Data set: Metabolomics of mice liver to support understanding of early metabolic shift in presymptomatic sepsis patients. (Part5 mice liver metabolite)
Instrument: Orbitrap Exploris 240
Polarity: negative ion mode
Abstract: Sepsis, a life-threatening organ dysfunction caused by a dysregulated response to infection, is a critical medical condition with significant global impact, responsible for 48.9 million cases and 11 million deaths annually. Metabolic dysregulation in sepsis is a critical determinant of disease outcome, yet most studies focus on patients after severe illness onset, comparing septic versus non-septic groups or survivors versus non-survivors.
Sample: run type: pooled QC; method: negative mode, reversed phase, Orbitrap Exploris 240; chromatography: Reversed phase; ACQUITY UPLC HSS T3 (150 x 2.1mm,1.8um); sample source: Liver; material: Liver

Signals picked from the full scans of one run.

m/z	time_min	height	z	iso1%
346.046	5.14	2.4e5	-	-
336.018	5.14	2.4e5	-	-
325.990	5.14	1.7e5	-	-
327.987	5.14	1.3e5	-	-
338.015	5.14	7.2e4	-	-
428.215	5.14	5.4e4	-	-
301.050	5.14	5.3e4	-	-
361.155	5.14	4.7e4	-	-
278.115	5.15	1.4e5	-	-
237.088	5.15	6.8e4	-	-
294.110	5.16	9.2e4	-	-
257.914	5.16	8.9e4	-	-
536.114	5.16	7.8e4	-	-
133.907	5.16	6.6e4	-	-
226.900	5.16	4.0e4	-	-
265.890	5.16	3.9e4	-	-
235.082	5.17	1.7e5	-	-
238.875	5.17	9.1e4	-	-
352.853	5.17	4.1e4	-	-
251.079	5.19	2.1e5	-	-
138.056	5.19	1.7e5	-	-
396.001	5.19	1.1e5	-	-
385.972	5.19	1.0e5	-	-
316.940	5.19	9.3e4	-	-
306.911	5.19	8.0e4	-	-
326.968	5.19	5.6e4	-	-
656.715	5.19	4.8e4	1	29
157.899	5.19	3.9e4	-	-
251.104	5.20	2.6e5	-	-
485.285	5.20	1.4e5	1	20
308.864	5.20	6.4e4	-	-
521.774	5.20	3.9e4	-	-
533.204	5.21	1.4e5	-	-
357.225	5.21	8.0e4	-	-
386.205	5.21	4.8e4	-	-
373.173	5.21	4.0e4	-	-
197.902	5.22	2.4e5	-	-
161.850	5.22	1.4e5	-	-
219.863	5.22	1.1e5	-	-
197.808	5.22	9.7e4	-	-
195.811	5.22	9.1e4	-	-
199.899	5.22	8.4e4	-	-
187.873	5.22	8.2e4	-	-
148.879	5.22	7.7e4	-	-
303.913	5.22	6.0e4	-	-
199.805	5.22	5.8e4	-	-
189.870	5.22	5.6e4	-	-
360.071	5.22	4.2e4	-	-
279.906	5.22	4.2e4	-	-
240.872	5.22	4.0e4	-	-
229.874	5.23	2.6e5	-	-
308.125	5.23	2.0e5	-	-
307.856	5.23	1.5e5	-	-
255.822	5.23	9.1e4	-	-
153.913	5.23	5.9e4	-	-
163.929	5.23	5.9e4	-	-
322.003	5.24	2.6e5	-	-
311.974	5.24	2.0e5	-	-
238.858	5.24	1.2e5	-	-
313.971	5.24	1.2e5	-	-
287.034	5.24	7.7e4	-	-
323.999	5.24	7.7e4	-	-
248.887	5.25	1.0e5	-	-
231.871	5.25	9.4e4	-	-
240.855	5.25	7.8e4	-	-
482.790	5.25	5.6e4	-	-
316.801	5.25	4.3e4	-	-
210.867	5.25	4.0e4	-	-
281.114	5.27	9.6e4	-	-
430.194	5.27	4.2e4	-	-
163.847	5.28	1.3e5	-	-
209.834	5.28	1.1e5	-	-
201.889	5.28	7.5e4	-	-
228.846	5.28	6.5e4	-	-
538.165	5.28	6.2e4	-	-
283.856	5.28	5.1e4	-	-
165.844	5.28	4.1e4	-	-
293.885	5.29	7.5e4	-	-
213.873	5.29	5.6e4	-	-
357.961	5.30	2.5e5	-	-
321.985	5.30	2.1e5	-	-
359.958	5.30	1.8e5	-	-
344.183	5.30	1.4e5	-	-
375.969	5.30	1.2e5	-	-
332.014	5.30	1.2e5	-	-
385.998	5.30	1.1e5	-	-
396.026	5.30	1.1e5	-	-
360.062	5.31	2.1e5	-	-
350.034	5.31	2.1e5	-	-
340.005	5.31	1.7e5	1	32
531.222	5.31	1.0e5	-	-
352.031	5.31	7.3e4	-	-
315.065	5.32	6.2e4	-	-
417.962	5.33	2.3e5	-	-
372.964	5.33	2.0e5	-	-
351.056	5.33	1.6e5	-	-
482.918	5.33	1.3e5	-	-
151.027	5.33	1.1e5	-	-
419.959	5.33	7.7e4	-	-
527.916	5.33	6.8e4	-	-
374.961	5.33	6.3e4	-	-
346.162	5.33	6.0e4	-	-
445.907	5.33	5.3e4	-	-
443.910	5.33	5.3e4	-	-
354.130	5.33	4.6e4	-	-
484.918	5.33	3.9e4	-	-
295.094	5.35	2.1e5	-	-
309.109	5.35	1.9e5	-	-
277.083	5.35	1.0e5	-	-
290.118	5.35	6.5e4	-	-
380.968	5.35	4.1e4	-	-
411.927	5.35	3.9e4	-	-
292.130	5.36	2.7e5	-	-
275.958	5.36	4.6e4	-	-
316.151	5.36	4.0e4	-	-
721.401	5.37	1.3e5	1	49
288.145	5.37	5.1e4	-	-
183.848	5.38	2.0e5	-	-
185.845	5.38	1.2e5	-	-
312.095	5.38	8.1e4	-	-
390.954	5.38	3.9e4	-	-
292.167	5.39	1.5e5	-	-
189.858	5.39	1.1e5	-	-
335.065	5.39	1.1e5	-	-
453.787	5.39	5.8e4	-	-
373.221	5.40	3.0e5	-	-
378.134	5.40	6.7e4	-	-
259.816	5.40	4.0e4	-	-
157.872	5.41	1.5e5	-	-
267.848	5.41	4.1e4	-	-
297.827	5.41	3.9e4	-	-
219.845	5.43	2.6e5	-	-
221.842	5.43	1.6e5	-	-
144.067	5.43	1.6e5	-	-
172.830	5.43	8.2e4	-	-
195.811	5.43	7.7e4	-	-
265.851	5.43	6.2e4	-	-
242.852	5.43	4.3e4	-	-
211.918	5.44	2.5e5	-	-
163.847	5.44	1.4e5	-	-
161.850	5.44	1.4e5	-	-
167.928	5.44	1.4e5	-	-
233.097	5.44	1.4e5	-	-
197.808	5.44	1.1e5	-	-
389.984	5.44	1.1e5	-	-
257.819	5.44	1.1e5	-	-
238.875	5.44	1.0e5	-	-
219.863	5.44	9.4e4	-	-
357.961	5.44	9.1e4	-	-
148.879	5.44	9.0e4	-	-
187.873	5.44	8.8e4	-	-
129.867	5.44	8.3e4	-	-
144.923	5.44	8.1e4	-	-
213.915	5.44	7.9e4	-	-
236.929	5.44	7.7e4	-	-
213.873	5.44	7.6e4	-	-
410.042	5.44	7.5e4	-	-
400.013	5.44	7.2e4	-	-
223.902	5.44	7.0e4	-	-
391.982	5.44	6.8e4	-	-
85.947	5.44	6.6e4	-	-
288.989	5.44	6.4e4	-	-
119.908	5.44	6.3e4	-	-
228.846	5.44	6.1e4	-	-
293.885	5.44	6.1e4	-	-
252.916	5.44	5.8e4	-	-
283.856	5.44	5.6e4	-	-
199.805	5.44	5.0e4	-	-
230.843	5.44	4.9e4	-	-
224.895	5.44	4.8e4	-	-
279.906	5.44	4.7e4	-	-
169.925	5.44	4.4e4	-	-
289.934	5.44	4.3e4	-	-
157.899	5.44	3.9e4	-	-
274.141	5.45	8.8e4	-	-
338.859	5.45	8.6e4	-	-
389.187	5.45	7.3e4	-	-
465.787	5.45	7.1e4	-	-
133.907	5.45	7.0e4	-	-
451.082	5.45	4.8e4	-	-
321.985	5.45	4.4e4	-	-
242.888	5.45	4.3e4	-	-
404.846	5.45	4.2e4	-	-
349.836	5.45	3.8e4	-	-
279.099	5.46	3.0e5	-	-
326.830	5.46	1.6e5	1	14
494.790	5.46	7.4e4	1	19
275.880	5.46	5.6e4	-	-
189.870	5.46	5.6e4	-	-
203.906	5.46	5.6e4	-	-
656.715	5.46	5.4e4	-	-
316.801	5.46	5.0e4	-	-
204.897	5.46	4.4e4	-	-
203.886	5.46	4.3e4	-	-
484.789	5.46	4.1e4	-	-
155.874	5.47	2.6e5	-	-
209.834	5.47	1.0e5	-	-
201.889	5.47	7.7e4	-	-
258.916	5.47	7.7e4	-	-
226.900	5.47	4.8e4	-	-
243.890	5.47	4.7e4	-	-
233.861	5.47	4.7e4	-	-
234.924	5.47	4.6e4	-	-
185.884	5.47	4.5e4	-	-
159.916	5.47	4.1e4	-	-
337.861	5.47	3.9e4	-	-
248.904	5.48	7.1e4	-	-
91.912	5.48	6.2e4	-	-
476.776	5.48	4.9e4	-	-
386.118	5.50	4.8e4	-	-
272.125	5.51	2.5e5	-	-
309.013	5.51	1.7e5	-	-
296.987	5.51	1.6e5	-	-
298.984	5.51	1.1e5	-	-
286.177	5.51	1.0e5	-	-
638.916	5.51	1.0e5	1	25
375.003	5.51	7.3e4	-	-
334.961	5.51	6.2e4	-	-
332.964	5.51	5.9e4	-	-
626.148	5.51	4.9e4	-	-
662.158	5.52	2.7e5	1	40
512.156	5.52	2.7e5	-	-
129.019	5.52	2.5e5	-	-
442.173	5.52	2.5e5	-	-
363.050	5.52	2.5e5	-	-
513.162	5.52	2.2e5	-	-
326.060	5.52	2.1e5	-	-
85.029	5.52	1.9e5	-	-
386.039	5.52	1.7e5	-	-
217.119	5.52	1.7e5	-	-
321.001	5.52	1.6e5	-	-
263.026	5.52	1.6e5	-	-
359.055	5.52	1.5e5	-	-
376.011	5.52	1.4e5	-	-
232.931	5.52	1.3e5	-	-
436.135	5.52	1.3e5	-	-
315.049	5.52	1.3e5	-	-
331.030	5.52	1.2e5	-	-
188.941	5.52	1.1e5	-	-
154.089	5.52	1.0e5	-	-
591.107	5.52	1.0e5	-	-
325.014	5.52	9.9e4	-	-
335.042	5.52	9.6e4	-	-
548.133	5.52	8.3e4	-	-
316.057	5.52	8.1e4	-	-
360.178	5.52	7.4e4	-	-
157.931	5.52	6.8e4	-	-
255.044	5.52	6.7e4	-	-
429.977	5.52	5.9e4	-	-
322.998	5.52	5.9e4	-	-
301.988	5.52	5.4e4	-	-
309.984	5.52	5.2e4	-	-
143.952	5.52	5.1e4	-	-
290.057	5.52	5.1e4	-	-
175.942	5.52	4.6e4	-	-
199.007	5.52	4.6e4	-	-
473.988	5.52	4.2e4	-	-
189.940	5.52	4.2e4	-	-
513.129	5.53	2.8e5	-	-
279.057	5.53	1.8e5	-	-
463.983	5.53	1.6e5	-	-
386.006	5.53	1.5e5	-	-
385.032	5.53	1.5e5	-	-
316.038	5.53	1.3e5	-	-
304.079	5.53	1.2e5	-	-
375.977	5.53	1.1e5	-	-
171.116	5.53	1.1e5	-	-
262.018	5.53	9.9e4	-	-
536.225	5.53	9.2e4	-	-
240.109	5.53	8.2e4	-	-
310.118	5.53	7.9e4	-	-
306.028	5.53	7.9e4	-	-
305.989	5.53	7.4e4	-	-
272.048	5.53	6.1e4	-	-
609.913	5.53	5.5e4	-	-
378.008	5.53	5.5e4	-	-
302.080	5.53	4.9e4	-	-
392.113	5.53	4.8e4	-	-
503.100	5.53	4.7e4	-	-
399.083	5.53	4.4e4	-	-
316.017	5.53	4.0e4	-	-
367.027	5.53	3.9e4	-	-
357.226	5.54	2.4e5	-	-
274.141	5.54	9.1e4	-	-
158.908	5.54	5.8e4	-	-
365.948	5.54	5.4e4	-	-
434.980	5.54	5.4e4	-	-
334.035	5.54	4.4e4	-	-
388.173	5.54	3.9e4	-	-
550.111	5.55	1.9e5	1	23
320.173	5.55	1.6e5	-	-
504.106	5.55	1.2e5	1	53
435.111	5.55	1.1e5	-	-
146.935	5.55	3.9e4	-	-
426.089	5.56	1.2e5	1	44
371.266	5.56	1.1e5	-	-
392.128	5.56	1.0e5	-	-
453.170	5.56	8.3e4	-	-
229.937	5.56	7.0e4	-	-
434.123	5.56	6.4e4	-	-
496.055	5.57	2.7e5	-	-
419.046	5.57	2.4e5	-	-
426.072	5.57	2.4e5	-	-
383.151	5.57	2.1e5	-	-
497.062	5.57	2.0e5	-	-
254.976	5.57	1.8e5	-	-
312.951	5.57	1.8e5	-	-
318.010	5.57	1.7e5	-	-
147.045	5.57	1.6e5	-	-
377.989	5.57	1.6e5	1	14
367.961	5.57	1.6e5	-	-
354.999	5.57	1.4e5	-	-
455.932	5.57	1.3e5	1	19
322.980	5.57	1.3e5	-	-
472.078	5.57	1.2e5	-	-
420.035	5.57	1.2e5	-	-
351.005	5.57	1.1e5	-	-
306.999	5.57	1.1e5	-	-
374.049	5.57	1.0e5	-	-
117.056	5.57	1.0e5	-	-
441.045	5.57	9.9e4	-	-
326.992	5.57	8.9e4	-	-
297.939	5.57	8.7e4	-	-
253.968	5.57	8.4e4	-	-
280.041	5.57	8.2e4	-	-
316.963	5.57	7.9e4	-	-
575.006	5.57	7.7e4	-	-
532.032	5.57	7.4e4	-	-
232.059	5.57	6.8e4	-	-
256.973	5.57	6.7e4	-	-
294.030	5.57	6.6e4	-	-
630.866	5.57	6.4e4	1	33
314.948	5.57	6.3e4	-	-
301.933	5.57	6.0e4	-	-
185.947	5.57	5.8e4	-	-
421.927	5.57	5.6e4	-	-
308.007	5.57	5.4e4	-	-
297.978	5.57	4.9e4	-	-
358.977	5.57	4.7e4	-	-
749.940	5.57	4.7e4	-	-
369.957	5.57	3.9e4	-	-
263.996	5.57	3.9e4	-	-
445.903	5.57	3.9e4	-	-
298.966	5.58	2.9e5	-	-
511.108	5.58	2.7e5	-	-
376.981	5.58	1.7e5	-	-
288.937	5.58	1.5e5	-	-
300.963	5.58	1.2e5	-	-
143.935	5.58	9.9e4	-	-
290.934	5.58	9.2e4	-	-
321.972	5.58	8.2e4	-	-
422.987	5.58	8.1e4	-	-
302.172	5.58	7.6e4	-	-
366.953	5.58	6.8e4	-	-
326.911	5.58	6.0e4	-	-
426.929	5.58	5.8e4	-	-
483.294	5.58	5.2e4	-	-
332.992	5.58	4.2e4	-	-
244.130	5.58	4.0e4	-	-
392.035	5.59	2.7e5	-	-
382.006	5.59	2.1e5	-	-
371.977	5.59	1.1e5	-	-
324.914	5.59	6.5e4	-	-
128.878	5.61	2.3e5	-	-
256.955	5.61	1.3e5	-	-
130.875	5.61	4.0e4	-	-
164.836	5.62	2.0e5	-	-
172.868	5.62	1.9e5	-	-
357.089	5.62	9.0e4	-	-
187.861	5.63	1.8e5	-	-
258.146	5.63	1.5e5	-	-
735.489	5.63	1.2e5	-	-
474.257	5.63	1.0e5	-	-
231.871	5.63	9.7e4	-	-
168.836	5.63	9.2e4	-	-
366.131	5.63	6.4e4	-	-
418.090	5.63	5.7e4	-	-
275.880	5.63	5.6e4	-	-
188.986	5.63	4.9e4	-	-
210.950	5.63	4.9e4	-	-
201.124	5.64	2.0e5	-	-
170.833	5.64	1.5e5	-	-
172.830	5.64	8.4e4	-	-
141.868	5.64	4.9e4	-	-
242.852	5.64	4.5e4	-	-
158.847	5.64	4.3e4	-	-
170.871	5.65	2.9e5	-	-
189.858	5.65	1.2e5	-	-
238.858	5.65	1.2e5	-	-
288.157	5.65	1.2e5	-	-
421.974	5.65	7.8e4	-	-
432.003	5.65	6.0e4	-	-
415.231	5.66	5.4e4	-	-
388.173	5.67	2.1e5	-	-
267.074	5.67	1.7e5	-	-
317.126	5.67	7.0e4	-	-
424.058	5.67	6.3e4	-	-
404.000	5.67	4.1e4	-	-
187.109	5.68	1.2e5	-	-
306.008	5.68	1.1e5	-	-
